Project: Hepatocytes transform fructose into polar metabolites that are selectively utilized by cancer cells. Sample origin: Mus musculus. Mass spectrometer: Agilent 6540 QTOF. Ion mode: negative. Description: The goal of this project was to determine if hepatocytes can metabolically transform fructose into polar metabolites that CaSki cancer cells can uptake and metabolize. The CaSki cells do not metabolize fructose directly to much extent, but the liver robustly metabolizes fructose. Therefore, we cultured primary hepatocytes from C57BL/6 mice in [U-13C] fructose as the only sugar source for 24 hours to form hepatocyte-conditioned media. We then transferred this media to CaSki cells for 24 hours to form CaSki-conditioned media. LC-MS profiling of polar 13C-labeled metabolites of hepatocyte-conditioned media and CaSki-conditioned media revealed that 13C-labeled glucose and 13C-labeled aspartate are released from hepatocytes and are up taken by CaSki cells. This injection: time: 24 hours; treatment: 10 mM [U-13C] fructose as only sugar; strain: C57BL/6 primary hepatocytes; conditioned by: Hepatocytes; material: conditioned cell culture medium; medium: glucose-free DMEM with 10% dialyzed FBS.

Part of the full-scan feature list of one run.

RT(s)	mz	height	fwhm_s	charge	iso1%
935	346.871	1.0e3	43	-	-
936	726.805	1.1e3	74	-	-
936	283.269	7.8e2	10	-	-
937	194.929	9.9e2	13	-	-
938	194.987	1.2e3	10	-	-
938	194.932	1.1e3	26	-	-
938	173.007	6.2e2	13	-	-
939	338.977	1.5e3	45	-	-
939	196.940	1.5e3	12	-	-
939	103.004	8.6e2	67	-	-
939	107.937	7.1e2	48	-	-
939	294.183	6.4e2	32	-	-
939	281.940	6.0e2	23	-	-
939	348.868	6.0e2	6	-	-
940	527.896	7.1e2	17	-	-
940	210.986	5.8e2	8	-	-
941	448.896	1.3e3	14	-	-
941	160.949	6.7e2	20	-	-
941	98.967	6.6e2	16	-	-
942	140.986	1.3e3	16	-	-
942	198.962	9.8e2	10	-	-
942	115.006	7.5e2	86	-	-
943	193.021	1.2e3	16	-	-
944	342.310	1.8e3	87	-	-
944	117.954	5.8e2	13	-	-
945	351.924	1.2e3	13	-	-
945	252.943	8.6e2	13	-	-
945	107.935	7.8e2	20	-	-
946	158.995	1.7e3	41	-	-
946	274.902	1.5e3	6	-	-
946	149.009	8.3e2	11	-	-
946	283.266	8.2e2	20	-	-
946	900.800	7.0e2	46	-	-
947	87.010	8.7e2	11	-	-
947	178.010	6.4e2	16	-	-
948	430.295	1.0e3	12	-	-
948	95.982	8.7e2	70	-	-
948	550.844	8.2e2	12	-	-
950	173.107	1.4e3	12	-	-
950	194.991	1.3e3	27	-	-
